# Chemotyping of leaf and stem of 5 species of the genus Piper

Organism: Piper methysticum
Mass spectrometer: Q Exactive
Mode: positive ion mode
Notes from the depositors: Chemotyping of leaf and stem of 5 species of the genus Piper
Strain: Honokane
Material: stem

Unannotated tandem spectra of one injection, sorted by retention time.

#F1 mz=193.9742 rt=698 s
                 m/z    RelativeIntensity
=========================================
             58.0659                  146
             59.0499                  382
             60.0534                   72
             64.0165                   53
            101.0604                  146
            101.0965                   43
            107.9600                   84
            108.9617                  409
            111.9689                  168
            129.9794                   78
            130.0168                  338
            135.0443                  509
            141.9706                  207
            142.9784                  261
            147.9673                   53
            152.9481                  289
            170.9589                  348
            170.9735                  999

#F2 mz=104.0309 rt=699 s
                 m/z    RelativeIntensity
=========================================
             58.0659                  999
             60.0816                   89
             60.9585                  288
             62.0608                   64
             69.0343                  105
             72.0097                   45
             81.0150                  231
             86.0607                  232
             87.0447                  498
             90.0201                  124

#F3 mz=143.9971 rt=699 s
                 m/z    RelativeIntensity
=========================================
             56.9656                  105
             70.0133                  229
             72.0815                   74
             79.0186                  998
             80.0165                  136
             84.9603                  999
             88.0238                  460
             89.0218                   51
             91.0284                  150
             98.0606                   82
            100.0337                   50
            102.9707                  145

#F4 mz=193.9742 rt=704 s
                 m/z    RelativeIntensity
=========================================
             58.0659                  190
             59.0500                  508
             60.0533                  173
            101.0604                  177
            107.0498                   55
            108.9616                  405
            111.9690                  164
            118.9545                   66
            129.9793                   97
            130.0170                  439
            135.0442                  495
            141.9706                  237
            142.9787                  241
            148.0275                   60
            152.9476                  390
            169.9756                   54
            170.9589                  395
            170.9736                  999

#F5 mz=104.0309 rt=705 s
                 m/z    RelativeIntensity
=========================================
             58.0660                  999
             60.0816                   72
             60.9585                  275
             61.0405                   55
             62.0608                   51
             69.0342                   86
             72.0098                   56
             81.0150                  248
             86.0607                  246
             87.0447                  568
             90.0202                  139

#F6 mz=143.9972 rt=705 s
                 m/z    RelativeIntensity
=========================================
             56.9656                   80
             70.0133                  231
             72.0815                   68
             79.0186                  999
             80.0165                  114
             84.9604                  752
             88.0238                  365
             89.0219                   49
             91.0285                  138
             98.0607                   74
            100.0338                   42
            102.9708                  116

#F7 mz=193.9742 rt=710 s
                 m/z    RelativeIntensity
=========================================
             58.0660                  172
             59.0500                  410
             60.0533                   75
             82.9338                   48
            101.0603                  152
            107.9605                   63
            108.9615                  302
            111.9687                  184
            125.9647                   45
            129.9791                  139
            130.0167                  331
            135.0443                  523
            141.9706                  199
            142.9783                  299
            152.9472                  357
            170.9588                  430
            170.9733                  999
            191.0063                   44

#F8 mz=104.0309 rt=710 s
                 m/z    RelativeIntensity
=========================================
             58.0660                  999
             60.0817                   90
             60.9585                  300
             61.0404                   42
             62.0608                   52
             69.0344                  115
             72.0098                   51
             73.0656                   51
             81.0150                  256
             86.0607                  236
             87.0448                  584
             90.0202                   97

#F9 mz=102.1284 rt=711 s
                 m/z    RelativeIntensity
=========================================
             56.9656                  999
             61.0404                  123
             70.0133                  194
             74.0972                  117
             79.0186                  921
             85.0290                   48
             88.0238                  381
            102.1283                  970

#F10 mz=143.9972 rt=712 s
                 m/z    RelativeIntensity
=========================================
             56.9656                   99
             60.0452                  102
             70.0133                  197
             72.0815                   67
             79.0186                  999
             80.0166                  124
             84.9603                  873
             88.0238                  431
             89.0218                   55
             91.0287                  127
             98.0606                   69
            100.0337                   65
            102.9708                  137
            120.9810                   42

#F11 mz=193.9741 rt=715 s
                 m/z    RelativeIntensity
=========================================
             58.0659                  139
             59.0500                  434
             60.0533                   71
            101.0604                  150
            107.9604                   45
            108.9617                  316
            111.9688                  178
            129.9794                   62
            130.0170                  313
            135.0443                  432
            141.9706                  230
            142.9786                  212
            148.0273                   47
            152.9474                  332
            170.9588                  413
            170.9734                  999

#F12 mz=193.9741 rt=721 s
                 m/z    RelativeIntensity
=========================================
             58.0659                  168
             59.0499                  549
             60.0533                   71
             64.0164                   54
             82.9341                   48
            101.0603                  166
            108.9615                  416
            111.9686                  178
            112.0063                   62
            129.9791                   68
            130.0173                  442
            135.0443                  679
            141.9700                  299
            142.9784                  266
            152.9478                  359
            152.9613                   60
            170.9585                  526
            170.9733                  999

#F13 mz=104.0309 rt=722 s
                 m/z    RelativeIntensity
=========================================
             58.0660                  999
             60.0815                   86
             60.9585                  240
             62.0607                   50
             69.0343                  101
             73.0655                   42
             81.0150                  257
             86.0608                  212
             87.0447                  524
             90.0201                   85

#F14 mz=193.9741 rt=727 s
                 m/z    RelativeIntensity
=========================================
             58.0659                  202
             59.0500                  420
             60.0533                  147
            101.0607                  126
            107.9604                   60
            108.9615                  248
            111.9687                  135
            125.9649                   48
            129.9793                   67
            130.0167                  345
            135.0443                  449
            141.9704                  225
            142.9782                  297
            152.9476                  294
            170.9584                  455
            170.9734                  999

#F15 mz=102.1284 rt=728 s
                 m/z    RelativeIntensity
=========================================
             56.9656                  999
             61.0405                  100
             70.0133                  180
             74.0972                  105
             79.0186                  881
             85.0291                   51
             88.0239                  390
            102.1283                  879

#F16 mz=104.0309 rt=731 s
                 m/z    RelativeIntensity
=========================================
             58.0660                  999
             60.0815                   78
             60.9585                  290
             61.0405                   63
             62.0609                   77
             69.0344                  104
             72.0098                   78
             81.0150                  201
             86.0607                  266
             87.0447                  562
             90.0204                  119

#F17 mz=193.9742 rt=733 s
                 m/z    RelativeIntensity
=========================================
             58.0659                  146
             59.0500                  365
             60.0534                   82
             82.9339                   56
            101.0600                   67
            107.9603                   81
            108.9613                  282
            111.9687                  198
            129.9792                   70
            130.0168                  380
            135.0442                  436
            141.9706                  206
            142.9784                  218
            148.0272                  132
            152.9480                  372
            169.9751                   41
            170.9588                  421
            170.9734                  999

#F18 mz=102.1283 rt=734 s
                 m/z    RelativeIntensity
=========================================
             56.9656                  999
             61.0404                  111
             70.0133                  220
             74.0971                  105
             79.0186                  853
             85.0291                   47
             88.0238                  361
            102.1283                  860

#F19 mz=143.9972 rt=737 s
                 m/z    RelativeIntensity
=========================================
             56.9656                   92
             60.0452                  448
             70.0133                  206
             71.0113                   43
             72.0815                   69
             79.0186                  999
             80.0166                  120
             84.9603                  848
             85.1018                   40
             88.0238                  441
             89.0217                   45
             91.0284                  142
             98.0606                   87
            100.0335                   64
            102.9708                  133

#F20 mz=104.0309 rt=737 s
                 m/z    RelativeIntensity
=========================================
             58.0659                  999
             60.0817                   82
             60.9585                  257
             61.0405                   48
             62.0608                   64
             69.0342                  106
             81.0149                  220
             86.0607                  262
             87.0447                  506
             90.0202                  134

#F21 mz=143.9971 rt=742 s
                 m/z    RelativeIntensity
=========================================
             56.9656                   99
             60.0452                  384
             70.0133                  239
             72.0815                   81
             79.0186                  999
             80.0167                  122
             84.9604                  850
             88.0238                  360
             89.0218                   52
             91.0286                  111
             98.0606                   75
            100.0338                   45
            102.9708                  145

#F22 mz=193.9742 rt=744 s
                 m/z    RelativeIntensity
=========================================
             58.0659                   90
             59.0501                  295
             60.0533                   68
             82.9337                   52
            101.0601                  159
            107.9602                   59
            108.9618                  292
            111.9686                  166
            129.9796                   47
            130.0171                  402
            135.0441                  592
            141.9705                  292
            142.9784                  302
            152.9477                  336
            156.9578                   63
            170.9586                  477
            170.9735                  999
            176.1078                   53

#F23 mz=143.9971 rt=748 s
                 m/z    RelativeIntensity
=========================================
             56.9656                   87
             60.0452                  391
             70.0133                  215
             72.0815                   66
             79.0185                  999
             80.0165                  122
             84.9603                  632
             88.0238                  369
             89.0217                   56
             91.0284                  142
             98.0606                   61
            100.0336                   50
            102.9707                   94

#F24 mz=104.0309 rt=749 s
                 m/z    RelativeIntensity
=========================================
             58.0660                  999
             60.0817                   78
             60.9585                  303
             62.0609                   69
             69.0341                  107
             73.0656                   42
             81.0150                  232
             86.0608                  195
             87.0447                  454
             90.0201                   94

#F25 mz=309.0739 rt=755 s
                 m/z    RelativeIntensity
=========================================
             59.0499                  458
            117.0915                  201
            175.1333                   35
            193.0234                   28
            309.0739                  999

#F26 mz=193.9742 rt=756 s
                 m/z    RelativeIntensity
=========================================
             58.0660                  136
             59.0500                  301
             60.0533                  144
            101.0602                  142
            107.9602                   56
            108.9616                  364
            111.9688                  160
            129.0208                   44
            129.9797                   64
            130.0172                  336
            135.0443                  515
            141.9707                  285
            142.9783                  335
            148.0271                   56
            152.9474                  287
            170.9588                  434
            170.9735                  999

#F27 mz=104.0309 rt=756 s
                 m/z    RelativeIntensity
=========================================
             58.0659                  999
             60.0815                   78
             60.9585                  228
             62.0609                   49
             69.0343                  110
             81.0150                  216
             86.0607                  213
             87.0447                  579
             90.0203                  111

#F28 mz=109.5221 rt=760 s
                 m/z    RelativeIntensity
=========================================
             77.9994                  160
             87.0046                  999
             96.0099                   84

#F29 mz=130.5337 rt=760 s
                 m/z    RelativeIntensity
=========================================
             77.9994                  159
             87.0046                  999
             96.0099                   78
            113.9641                  279

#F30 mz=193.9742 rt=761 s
                 m/z    RelativeIntensity
=========================================
             58.0660                  173
             59.0499                  359
             60.0534                   74
             64.0165                   45
            101.0604                  196
            107.9604                   55
            108.9614                  309
            111.9690                  154
            129.9569                   53
            129.9789                   47
            130.0169                  430
            135.0445                  403
            141.9707                  261
            142.9782                  211
            148.0284                   69
            152.9484                  307
            170.9585                  465
            170.9736                  999

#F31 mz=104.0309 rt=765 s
                 m/z    RelativeIntensity
=========================================
             58.0659                  999
             60.0817                   90
             60.9584                  287
             61.0404                   43
             62.0608                   60
             69.0342                   97
             72.0098                   48
             73.0655                   54
             81.0149                  225
             86.0607                  201
             86.0969                   41
             87.0446                  577
             90.0202                  116

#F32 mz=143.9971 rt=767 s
                 m/z    RelativeIntensity
=========================================
             56.9656                   88
             60.0452                  221
             70.0133                  206
             72.0815                   51
             79.0185                  999
             80.0165                  113
             84.9603                  633
             88.0237                  388
             89.0217                   41
             91.0285                  118
             98.0606                   57
            100.0338                   49
            102.9708                  103

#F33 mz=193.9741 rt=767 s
                 m/z    RelativeIntensity
=========================================
             58.0660                  182
             59.0499                  372
             60.0533                   88
             82.1075                   45
            101.0601                  249
            107.9603                   63
            108.9619                  346
            111.9685                  170
            112.0061                   54
            129.9789                   47
            130.0170                  329
            135.0444                  675
            141.9709                  323
            142.9779                  247
            148.0272                   42
            152.9483                  347
            170.9581                  487
            170.9734                  999

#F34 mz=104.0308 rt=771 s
                 m/z    RelativeIntensity
=========================================
             58.0659                  999
             60.0815                   82
             60.9585                  250
             61.0404                   44
             62.0609                   71
             69.0341                   93
             72.0098                   52
             81.0150                  245
             86.0607                  216
             87.0447                  581
             90.0201                  103

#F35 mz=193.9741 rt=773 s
                 m/z    RelativeIntensity
=========================================
             57.0346                   45
             58.0659                   90
             59.0499                  320
             60.0533                   94
             64.0167                   63
            101.0601                  249
            108.9615                  370
            111.9688                  171
            123.9697                   52
            129.9793                   81
            130.0170                  407
            135.0444                  617
            141.9705                  264
            142.9785                  332
            152.9474                  412
            170.9585                  477
            170.9735                  999
            176.1057                   43

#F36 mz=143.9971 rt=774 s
                 m/z    RelativeIntensity
=========================================
             56.9656                  105
             60.0452                  188
             70.0133                  229
             72.0815                   67
             79.0185                  999
             80.0164                  129
             84.9603                  691
             88.0237                  458
             89.0217                   64
             91.0285                  136
             98.0607                   72
            100.0336                   63
            102.9707                  118

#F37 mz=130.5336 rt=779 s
                 m/z    RelativeIntensity
=========================================
             77.9994                  155
             87.0046                  999
             96.0098                   69
            113.9641                  290

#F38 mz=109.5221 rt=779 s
                 m/z    RelativeIntensity
=========================================
             77.9994                  153
             87.0046                  999
             96.0099                   87

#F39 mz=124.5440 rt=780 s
                 m/z    RelativeIntensity
=========================================
             60.9585                  183
             72.0097                  145
             81.0149                  999
             82.0658                  100
             90.0202                  386

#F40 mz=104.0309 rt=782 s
                 m/z    RelativeIntensity
=========================================
             58.0660                  999
             60.0816                   77
             60.9585                  273
             62.0609                   62
             69.0342                   95
             72.0097                   43
             81.0150                  210
             86.0607                  219
             87.0447                  529
             90.0202                   99

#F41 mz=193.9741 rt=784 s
                 m/z    RelativeIntensity
=========================================
             58.0659                  152
             59.0500                  328
             60.0532                   88
             82.9340                   54
            101.0602                  172
            107.9603                   49
            108.9614                  284
            111.9688                   89
            129.9791                   78
            130.0169                  411
            135.0442                  491
            141.9706                  231
            142.9783                  244
            148.0274                   86
            152.9482                  380
            152.9625                   56
            170.9583                  456
            170.9735                  999

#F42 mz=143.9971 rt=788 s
                 m/z    RelativeIntensity
=========================================
             56.9656                  113
             60.0452                  158
             70.0133                  232
             72.0816                   63
             79.0185                  999
             80.0165                  135
             84.9603                  746
             88.0238                  403
             89.0217                   49
             91.0284                  150
             98.0606                   75
            100.0336                   44
            102.9708                  115

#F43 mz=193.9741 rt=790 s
                 m/z    RelativeIntensity
=========================================
             58.0659                  235
             59.0500                  330
             60.0532                   74
            101.0600                  196
            108.9616                  256
            111.9688                  162
            129.9789                   54
            130.0168                  396
            135.0441                  520
            141.9705                  308
            142.9784                  253
            152.9478                  351
            156.9568                   42
            170.9585                  480
            170.9735                  999
            185.0515                   56

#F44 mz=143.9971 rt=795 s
                 m/z    RelativeIntensity
=========================================
             56.9656                   96
             60.0452                  126
             70.0133                  217
             72.0816                   59
             79.0186                  999
             80.0165                  127
             84.9603                  605
             88.0238                  377
             91.0284                  157
             98.0605                   58
            100.0337                   51
            102.9707                  103

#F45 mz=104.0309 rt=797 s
                 m/z    RelativeIntensity
=========================================
             58.0659                  999
             60.0816                   73
             60.9585                  265
             62.0608                   48
             69.0342                   85
             81.0150                  222
             86.0608                  192
             87.0447                  531
             90.0201                  117

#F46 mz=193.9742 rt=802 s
                 m/z    RelativeIntensity
=========================================
             58.0659                  161
             59.0499                  372
             60.0533                   97
            101.0601                  178
            107.9604                   49
            108.9616                  361
            111.9690                   90
            112.0062                   50
            115.0761                   51
            130.0170                  434
            135.0444                  608
            141.9705                  267
            142.9787                  179
            148.0267                  105
            152.9477                  303
            156.9570                   49
            170.9590                  379
            170.9735                  999

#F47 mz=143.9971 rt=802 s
                 m/z    RelativeIntensity
=========================================
             56.9656                   93
             60.0452                  123
             70.0133                  217
             72.0815                   54
             79.0185                  999
             80.0165                  125
             84.9603                  619
             88.0238                  411
             89.0217                   53
             91.0285                  130
             98.0606                   55
            100.0336                   58
            102.9707                  110

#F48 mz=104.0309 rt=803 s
                 m/z    RelativeIntensity
=========================================
             58.0660                  999
             60.0816                   88
             60.9585                  247
             62.0609                   51
             69.0344                   97
             81.0151                  168
             86.0607                  229
             87.0447                  548
             90.0203                  119

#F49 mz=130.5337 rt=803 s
                 m/z    RelativeIntensity
=========================================
             77.9994                  165
             87.0046                  999
             96.0099                   83
            113.9641                  289

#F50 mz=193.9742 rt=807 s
                 m/z    RelativeIntensity
=========================================
             54.9375                   49
             58.0659                  242
             59.0500                  344
             60.0533                   86
             82.9342                   61
            101.0604                  207
            108.9614                  405
            111.9687                  276
            129.9795                   92
            130.0172                  462
            135.0444                  702
            137.9651                   47
            141.9706                  251
            142.9785                  231
            148.0272                  171
            152.9485                  242
            170.9583                  491
            170.9734                  999

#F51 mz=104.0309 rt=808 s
                 m/z    RelativeIntensity
=========================================
             58.0659                  999
             60.0815                   71
             60.9585                  256
             61.0405                   45
             62.0609                   43
             69.0343                   88
             72.0099                   43
             81.0150                  206
             86.0607                  231
             87.0447                  632
             90.0201                   90

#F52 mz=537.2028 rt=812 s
                 m/z    RelativeIntensity
=========================================
             76.0222                   70
             98.0606                  999
            162.0220                  191
            173.0739                   55
            179.0487                  514
            230.1177                  456
            233.0592                  217
            276.1014                   67
            308.0909                   78
            330.1113                   74
            342.1130                   59
            405.1448                   50
            408.1605                   72
            462.1701                   55
            537.2017                  382

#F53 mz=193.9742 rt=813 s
                 m/z    RelativeIntensity
=========================================
             58.0660                  162
             59.0500                  368
             60.0533                  189
             64.0167                   44
            101.0602                  176
            108.9616                  404
            111.9688                   67
            129.9796                   66
            130.0169                  423
            135.0443                  540
            141.9705                  217
            142.9786                  254
            148.0279                   62
            152.9479                  332
            156.9579                   48
            170.9587                  442
            170.9735                  999

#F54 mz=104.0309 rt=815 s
                 m/z    RelativeIntensity
=========================================
             58.0660                  999
             60.0816                   83
             60.9585                  245
             61.0405                   45
             62.0608                   70
             69.0343                  118
             72.0098                   70
             73.0656                   63
             81.0151                  194
             86.0607                  253
             87.0447                  650
             90.0203                  136

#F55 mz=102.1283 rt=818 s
                 m/z    RelativeIntensity
=========================================
             56.9656                  999
             61.0404                  121
             70.0133                  212
             74.0972                   82
             79.0186                  875
             88.0238                  437
            102.1283                  852

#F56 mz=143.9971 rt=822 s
                 m/z    RelativeIntensity
=========================================
             56.9656                  102
             60.0452                   85
             70.0133                  216
             72.0815                   46
             79.0185                  999
             80.0165                  153
             84.9603                  573
             88.0238                  413
             89.0217                   50
             91.0285                  141
             98.0605                   52
            100.0337                   41
            102.9707                   71

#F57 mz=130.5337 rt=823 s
                 m/z    RelativeIntensity
=========================================
             77.9994                  169
             87.0046                  999
             96.0099                   75
            113.9641                  288

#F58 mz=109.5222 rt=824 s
                 m/z    RelativeIntensity
=========================================
             77.9994                  141
             87.0046                  999
             96.0098                   74

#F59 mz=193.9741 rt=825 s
                 m/z    RelativeIntensity
=========================================
             58.0659                  168
             59.0500                  268
             60.0533                  127
             64.0165                   50
            101.0602                  150
            107.9605                   59
            108.9615                  306
            111.9688                   83
            129.9787                   70
            130.0170                  401
            135.0443                  567
            141.9708                  194
            142.9784                  299
            148.0271                   82
            152.9475                  345
            170.9584                  386
            170.9734                  999
            193.9746                   47

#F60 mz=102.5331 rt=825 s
                 m/z    RelativeIntensity
=========================================
             56.9656                  999
             58.0659                   67
             61.0404                  179
             70.0133                  161
             74.0972                  142
             79.0185                  840
             85.0290                   70
             88.0238                  319

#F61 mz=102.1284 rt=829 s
                 m/z    RelativeIntensity
=========================================
             56.9656                  999
             61.0404                  128
             70.0133                  207
             74.0972                   94
             79.0185                  915
             85.0289                   46
             88.0238                  435
            102.1282                  890

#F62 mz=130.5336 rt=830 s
                 m/z    RelativeIntensity
=========================================
             77.9994                  143
             87.0046                  999
             96.0099                   67
            113.9641                  298

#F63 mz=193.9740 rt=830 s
                 m/z    RelativeIntensity
=========================================
             58.0659                  215
             59.0499                  315
             60.0532                  164
             64.0165                   52
            101.0600                  230
            108.9616                  278
            111.9689                  158
            113.0717                   45
            129.9792                   50
            130.0168                  340
            135.0444                  576
            141.9706                  232
            142.9783                  323
            148.0277                   54
            152.9468                  316
            170.9587                  396
            170.9735                  999
            188.9687                   46

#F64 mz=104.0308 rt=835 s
                 m/z    RelativeIntensity
=========================================
             58.0659                  999
             60.0816                   87
             60.9584                  283
             62.0608                   54
             69.0342                  109
             72.0097                   41
             81.0149                  185
             86.0607                  226
             87.0446                  574
             90.0203                  133

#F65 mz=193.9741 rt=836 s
                 m/z    RelativeIntensity
=========================================
             58.0660                  182
             59.0500                  347
             60.0533                  140
             64.0165                   50
            101.0601                  218
            107.9602                   54
            108.9615                  261
            111.9686                   55
            129.9791                   50
            130.0171                  423
            135.0441                  440
            141.9707                  188
            142.9782                  246
            148.0275                   54
            152.9483                  240
            155.9749                   42
            170.9587                  409
            170.9734                  999

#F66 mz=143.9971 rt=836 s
                 m/z    RelativeIntensity
=========================================
             56.9656                   93
             60.0452                  100
             70.0133                  226
             72.0815                   62
             79.0185                  999
             80.0166                  128
             84.9603                  599
             88.0238                  404
             89.0217                   54
             91.0283                  163
             98.0605                   65
            100.0336                   51
            102.9708                   96

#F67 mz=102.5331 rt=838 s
                 m/z    RelativeIntensity
=========================================
             56.9656                  999
             58.0661                   54
             61.0405                  115
             70.0132                  160
             74.0970                  120
             79.0186                  699
             85.0292                   57
             88.0238                  350

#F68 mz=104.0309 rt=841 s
                 m/z    RelativeIntensity
=========================================
             58.0660                  999
             60.0815                   91
             60.9585                  255
             62.0609                   46
             69.0342                  100
             72.0098                   45
             81.0150                  191
             86.0607                  231
             87.0447                  631
             90.0203                   84

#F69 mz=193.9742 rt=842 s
                 m/z    RelativeIntensity
=========================================
             58.0658                   94
             59.0499                  334
             60.0534                   95
             82.9342                   51
            101.0603                  173
            108.9614                  333
            111.9687                  158
            130.0170                  348
            135.0443                  569
            141.9702                  262
            142.9780                  320
            152.9472                  312
            170.9587                  454
            170.9735                  999
            193.9741                   42

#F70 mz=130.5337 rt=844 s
                 m/z    RelativeIntensity
=========================================
             77.9994                  151
             87.0046                  999
             96.0099                   75
            113.9641                  290

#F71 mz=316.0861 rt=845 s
                 m/z    RelativeIntensity
=========================================
             82.0658                  999
            206.0491                  158
            207.0329                   59
            214.1230                  185
            270.0804                   93
            288.0911                   73
            316.0861                  408

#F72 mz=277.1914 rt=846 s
                 m/z    RelativeIntensity
=========================================
             82.0658                  999
             83.0691                   45
            131.0495                  130
            135.0443                  536
            161.0599                  564
            214.1229                  302
            227.0706                   61
            232.1334                  399

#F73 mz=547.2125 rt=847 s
                 m/z    RelativeIntensity
=========================================
             82.0658                  538
            206.0492                  130
            214.1228                  169
            270.0802                   96
            288.0909                   88
            316.0859                  999
            334.0965                  118

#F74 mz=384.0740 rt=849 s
                 m/z    RelativeIntensity
=========================================
             59.0500                  440
            117.0914                  274
            175.1332                  101
            254.1153                  999
            367.2692                  232
